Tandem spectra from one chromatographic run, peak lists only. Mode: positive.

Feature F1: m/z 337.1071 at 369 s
149.015 = 33; 164.082 = 21; 177.163 = 20; 188.117 = 24; 227.159 = 25; 228.066 = 24; 257.114 = 23; 259.253 = 22; 319.282 = 21; 337.108 = 999

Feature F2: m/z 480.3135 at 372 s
114.098 = 67; 135.083 = 67; 308.307 = 172; 309.301 = 98; 339.293 = 999; 340.295 = 347; 462.300 = 367; 478.280 = 119; 478.454 = 80; 480.306 = 386

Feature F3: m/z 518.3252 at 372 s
104.109 = 378; 125.002 = 181; 184.076 = 553; 313.268 = 155; 459.211 = 145; 459.252 = 795; 460.251 = 155; 515.326 = 197; 516.330 = 423; 518.329 = 999

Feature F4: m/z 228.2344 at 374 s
90.977 = 97; 109.103 = 86; 117.056 = 78; 118.967 = 49; 134.015 = 67; 154.119 = 86; 162.014 = 54; 182.997 = 65; 212.130 = 49; 228.235 = 999

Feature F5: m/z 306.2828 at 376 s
82.065 = 114; 95.060 = 47; 131.089 = 60; 145.065 = 54; 264.270 = 999; 265.272 = 264; 275.151 = 63; 284.154 = 94; 304.324 = 51; 306.283 = 416

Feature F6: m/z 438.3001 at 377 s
264.273 = 140; 266.289 = 314; 285.144 = 95; 299.230 = 111; 299.261 = 369; 313.212 = 87; 379.222 = 124; 427.802 = 105; 436.278 = 111; 438.304 = 999

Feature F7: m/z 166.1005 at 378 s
82.027 = 75; 84.959 = 191; 102.969 = 81; 107.061 = 81; 124.089 = 573; 140.084 = 84; 149.085 = 70; 162.009 = 49; 166.099 = 999

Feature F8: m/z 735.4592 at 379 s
339.225 = 99; 345.240 = 250; 438.288 = 195; 438.316 = 152; 591.407 = 75; 686.874 = 79; 689.451 = 236; 690.443 = 140; 732.544 = 190; 735.458 = 999

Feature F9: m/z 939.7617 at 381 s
321.213 = 85; 339.225 = 471; 340.227 = 71; 345.242 = 467; 357.235 = 504; 358.239 = 88; 375.246 = 215; 639.493 = 999; 640.495 = 359; 641.497 = 76

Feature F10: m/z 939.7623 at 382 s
321.215 = 65; 339.224 = 280; 340.227 = 77; 345.243 = 193; 357.235 = 322; 358.237 = 77; 375.249 = 142; 639.492 = 999; 640.496 = 366; 641.497 = 68

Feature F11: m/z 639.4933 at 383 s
321.218 = 279; 322.212 = 76; 337.107 = 126; 339.225 = 815; 340.227 = 311; 357.235 = 999; 358.238 = 137; 375.243 = 258; 376.252 = 69; 639.493 = 702

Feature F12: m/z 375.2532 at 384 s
118.032 = 61; 145.107 = 97; 147.118 = 72; 172.090 = 61; 195.129 = 61; 337.300 = 72; 357.299 = 82; 363.242 = 61; 373.210 = 79; 375.255 = 999

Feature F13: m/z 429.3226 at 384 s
125.135 = 88; 211.013 = 51; 213.979 = 57; 227.205 = 49; 345.991 = 49; 357.307 = 60; 365.910 = 51; 387.168 = 55; 421.728 = 60; 429.323 = 999

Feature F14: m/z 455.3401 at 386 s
115.039 = 78; 155.008 = 80; 179.983 = 98; 282.279 = 164; 313.275 = 820; 314.280 = 201; 363.293 = 86; 394.246 = 94; 436.286 = 109; 455.338 = 999

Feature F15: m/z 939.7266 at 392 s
321.244 = 22; 343.225 = 999; 344.227 = 131; 356.224 = 34; 636.468 = 34; 638.467 = 27; 641.348 = 25; 641.479 = 183; 642.480 = 118; 643.478 = 41

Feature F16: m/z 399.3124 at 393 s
85.031 = 75; 129.058 = 79; 155.092 = 62; 162.978 = 62; 234.988 = 64; 343.224 = 84; 355.240 = 92; 360.212 = 70; 379.322 = 88; 399.315 = 999

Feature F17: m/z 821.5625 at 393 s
215.185 = 39; 284.065 = 41; 355.265 = 125; 356.268 = 70; 357.277 = 67; 413.272 = 179; 431.282 = 175; 432.279 = 91; 656.642 = 39; 821.562 = 999

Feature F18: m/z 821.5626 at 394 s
184.076 = 36; 355.267 = 113; 356.271 = 120; 374.281 = 38; 413.273 = 94; 414.277 = 38; 431.283 = 98; 432.288 = 33; 817.609 = 74; 821.559 = 999

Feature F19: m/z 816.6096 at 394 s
184.075 = 266; 353.246 = 59; 355.267 = 999; 356.276 = 122; 413.275 = 120; 431.282 = 90; 727.541 = 89; 781.552 = 70; 799.568 = 60; 816.611 = 263

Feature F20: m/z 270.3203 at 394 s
82.943 = 68; 109.090 = 52; 137.098 = 68; 141.097 = 50; 177.134 = 68; 209.051 = 50; 210.902 = 66; 211.066 = 43; 230.139 = 41; 270.316 = 999

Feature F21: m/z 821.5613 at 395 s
355.269 = 152; 356.266 = 93; 357.274 = 66; 413.273 = 111; 414.277 = 32; 431.275 = 130; 817.614 = 37; 818.689 = 32; 819.557 = 35; 821.562 = 999

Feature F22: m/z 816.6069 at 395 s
184.076 = 359; 199.151 = 84; 355.269 = 999; 356.271 = 200; 373.273 = 100; 413.277 = 92; 431.289 = 79; 727.536 = 82; 745.545 = 105; 816.605 = 294

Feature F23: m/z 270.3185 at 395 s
83.079 = 60; 111.047 = 60; 155.988 = 74; 199.126 = 102; 228.992 = 74; 230.074 = 115; 233.182 = 69; 234.080 = 60; 256.033 = 77; 270.318 = 999

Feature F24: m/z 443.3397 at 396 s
89.053 = 36; 155.084 = 36; 165.094 = 51; 197.080 = 35; 237.067 = 36; 300.255 = 51; 335.208 = 36; 357.851 = 36; 441.267 = 52; 443.340 = 999

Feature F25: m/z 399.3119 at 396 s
81.068 = 35; 85.024 = 43; 97.101 = 40; 203.042 = 44; 209.080 = 40; 257.242 = 37; 316.164 = 46; 338.110 = 41; 357.284 = 37; 399.314 = 999

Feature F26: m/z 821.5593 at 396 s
240.975 = 67; 314.254 = 90; 355.265 = 69; 356.277 = 124; 373.273 = 71; 413.272 = 155; 461.170 = 67; 566.559 = 63; 785.920 = 63; 821.568 = 999

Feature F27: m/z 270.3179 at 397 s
82.945 = 49; 85.100 = 49; 142.070 = 49; 169.032 = 55; 203.052 = 70; 218.044 = 51; 230.133 = 49; 231.124 = 61; 253.150 = 57; 270.319 = 999

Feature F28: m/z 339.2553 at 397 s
135.087 = 28; 213.111 = 22; 265.242 = 20; 293.226 = 30; 325.769 = 27; 336.131 = 26; 337.110 = 999; 339.258 = 595

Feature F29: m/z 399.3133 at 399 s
85.031 = 27; 167.973 = 27; 255.244 = 22; 263.931 = 24; 316.987 = 26; 317.219 = 30; 339.261 = 29; 357.222 = 24; 391.745 = 23; 399.315 = 999

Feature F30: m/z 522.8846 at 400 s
85.102 = 391; 99.083 = 446; 104.109 = 999; 117.091 = 702; 151.099 = 405; 175.136 = 634; 242.044 = 446; 341.307 = 715; 385.168 = 418; 416.029 = 459

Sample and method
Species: Homo sapiens
MS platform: impact
Clinical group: healthy
Material: feces
Method: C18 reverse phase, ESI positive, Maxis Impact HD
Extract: ethanol-water (9:1)
Time: day 18
Project: Malawi Legume Study
Keywords: Stool, metabolomics
